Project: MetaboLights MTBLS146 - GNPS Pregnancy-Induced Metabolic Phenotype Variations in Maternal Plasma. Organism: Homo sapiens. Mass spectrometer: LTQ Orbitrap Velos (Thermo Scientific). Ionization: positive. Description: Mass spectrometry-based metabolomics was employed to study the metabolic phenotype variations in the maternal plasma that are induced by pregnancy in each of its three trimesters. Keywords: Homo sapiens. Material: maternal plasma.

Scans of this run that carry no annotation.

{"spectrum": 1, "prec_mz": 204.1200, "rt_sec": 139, "peak_mz": [60.100,85.046,144.114,145.021], "int": [15,100,6,88]}

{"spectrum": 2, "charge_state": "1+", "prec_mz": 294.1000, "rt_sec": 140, "peak_mz": [132.118,133.109,160.103,161.080,247.196,248.182], "int": [18,7,100,58,7,9]}

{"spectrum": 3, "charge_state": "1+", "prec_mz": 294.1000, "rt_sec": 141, "peak_mz": [132.091,133.097,160.089,161.074,247.162,248.173], "int": [19,8,100,71,7,10]}

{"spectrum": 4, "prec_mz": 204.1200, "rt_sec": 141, "peak_mz": [60.094,85.032,144.129,145.043], "int": [15,100,7,86]}

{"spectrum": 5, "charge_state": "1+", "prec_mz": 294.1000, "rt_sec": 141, "peak_mz": [132.129,133.130,160.088,161.071,247.184,248.174], "int": [18,9,100,70,6,12]}

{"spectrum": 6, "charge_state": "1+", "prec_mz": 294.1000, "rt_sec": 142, "peak_mz": [132.110,133.114,160.087,161.061,247.166,248.116], "int": [18,10,100,78,5,12]}

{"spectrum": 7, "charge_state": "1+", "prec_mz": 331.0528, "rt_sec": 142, "peak_mz": [198.012,225.080,251.228,269.142,270.950,273.242,287.143,287.848], "int": [4,14,4,30,5,2,100,4]}

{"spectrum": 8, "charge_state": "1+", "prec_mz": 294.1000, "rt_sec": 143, "peak_mz": [132.080,133.092,160.065,161.056,247.120,248.115], "int": [17,8,100,52,7,8]}

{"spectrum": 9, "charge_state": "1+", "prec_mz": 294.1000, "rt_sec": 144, "peak_mz": [132.138,133.141,160.089,161.070,247.163,248.164], "int": [16,6,100,52,8,8]}

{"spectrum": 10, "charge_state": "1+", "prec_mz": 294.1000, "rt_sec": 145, "peak_mz": [132.117,133.099,160.069,161.054,247.152,248.140], "int": [19,8,100,69,7,13]}

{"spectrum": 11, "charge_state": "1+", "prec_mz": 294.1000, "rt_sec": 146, "peak_mz": [132.108,133.113,160.053,161.061,247.137,248.163], "int": [17,11,100,77,7,12]}

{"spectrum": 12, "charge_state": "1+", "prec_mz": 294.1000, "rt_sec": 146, "peak_mz": [132.128,133.122,160.082,161.085,247.171,248.161], "int": [17,9,100,70,7,11]}

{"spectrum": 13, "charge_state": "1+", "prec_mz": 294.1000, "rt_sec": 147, "peak_mz": [132.107,133.091,160.066,161.080,247.183,248.116], "int": [18,9,100,74,7,11]}

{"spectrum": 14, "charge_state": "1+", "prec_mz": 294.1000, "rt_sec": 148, "peak_mz": [132.110,133.101,160.088,161.067,247.112,248.136], "int": [18,9,100,65,7,9]}

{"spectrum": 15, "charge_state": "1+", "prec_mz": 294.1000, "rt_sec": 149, "peak_mz": [132.085,133.107,160.111,161.073,247.163,248.140], "int": [18,9,100,70,7,11]}

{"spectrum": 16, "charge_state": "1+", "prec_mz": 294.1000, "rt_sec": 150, "peak_mz": [132.108,133.110,160.072,161.051,247.172,248.127], "int": [19,11,100,83,6,13]}

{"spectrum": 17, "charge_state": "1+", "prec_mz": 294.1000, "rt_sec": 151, "peak_mz": [132.068,133.102,160.081,161.057,247.171,248.155], "int": [18,10,100,79,7,12]}

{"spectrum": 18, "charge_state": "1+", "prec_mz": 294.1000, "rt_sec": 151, "peak_mz": [132.089,133.074,160.040,161.045,247.099,248.129], "int": [19,10,100,75,7,11]}

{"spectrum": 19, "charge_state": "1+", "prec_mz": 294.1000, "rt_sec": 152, "peak_mz": [132.072,133.084,160.099,161.056,247.140,248.140], "int": [18,7,100,62,6,9]}

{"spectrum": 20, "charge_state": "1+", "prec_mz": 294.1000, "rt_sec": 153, "peak_mz": [132.110,133.118,160.095,161.083,247.131,248.161], "int": [18,7,100,48,8,9]}

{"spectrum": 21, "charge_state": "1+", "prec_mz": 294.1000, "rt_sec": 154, "peak_mz": [132.060,133.066,160.056,161.032,247.135,248.092], "int": [19,10,100,65,8,10]}

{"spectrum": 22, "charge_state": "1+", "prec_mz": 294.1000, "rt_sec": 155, "peak_mz": [132.109,133.109,160.074,161.094,247.159,248.175], "int": [20,7,100,53,8,7]}

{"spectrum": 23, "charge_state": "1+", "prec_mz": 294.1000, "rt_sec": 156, "peak_mz": [132.083,133.066,160.064,161.077,247.167,248.147], "int": [17,11,100,80,5,12]}

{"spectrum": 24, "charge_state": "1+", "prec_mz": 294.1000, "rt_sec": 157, "peak_mz": [132.087,133.056,160.029,161.038,247.125,248.129], "int": [19,9,100,61,7,9]}

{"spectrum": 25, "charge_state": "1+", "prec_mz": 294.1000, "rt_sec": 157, "peak_mz": [132.112,133.110,160.085,161.027,247.131,248.116], "int": [18,10,100,75,6,12]}

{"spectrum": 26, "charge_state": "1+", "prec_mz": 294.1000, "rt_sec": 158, "peak_mz": [132.074,133.071,160.074,161.070,247.168,248.130], "int": [19,11,100,86,6,14]}

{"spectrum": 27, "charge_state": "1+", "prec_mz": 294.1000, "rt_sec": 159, "peak_mz": [132.106,133.091,160.102,161.083,247.171,248.137], "int": [17,10,100,74,6,12]}

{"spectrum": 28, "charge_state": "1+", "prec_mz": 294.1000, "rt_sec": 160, "peak_mz": [132.106,133.095,160.119,161.060,247.175,248.146], "int": [19,11,100,84,6,11]}

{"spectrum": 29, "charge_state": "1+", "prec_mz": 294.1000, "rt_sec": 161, "peak_mz": [132.099,133.074,160.060,161.048,247.109,248.137], "int": [18,9,100,71,7,11]}

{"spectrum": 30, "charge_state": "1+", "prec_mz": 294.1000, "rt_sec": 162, "peak_mz": [132.092,133.089,160.073,161.088,247.159,248.120], "int": [17,7,100,55,7,9]}
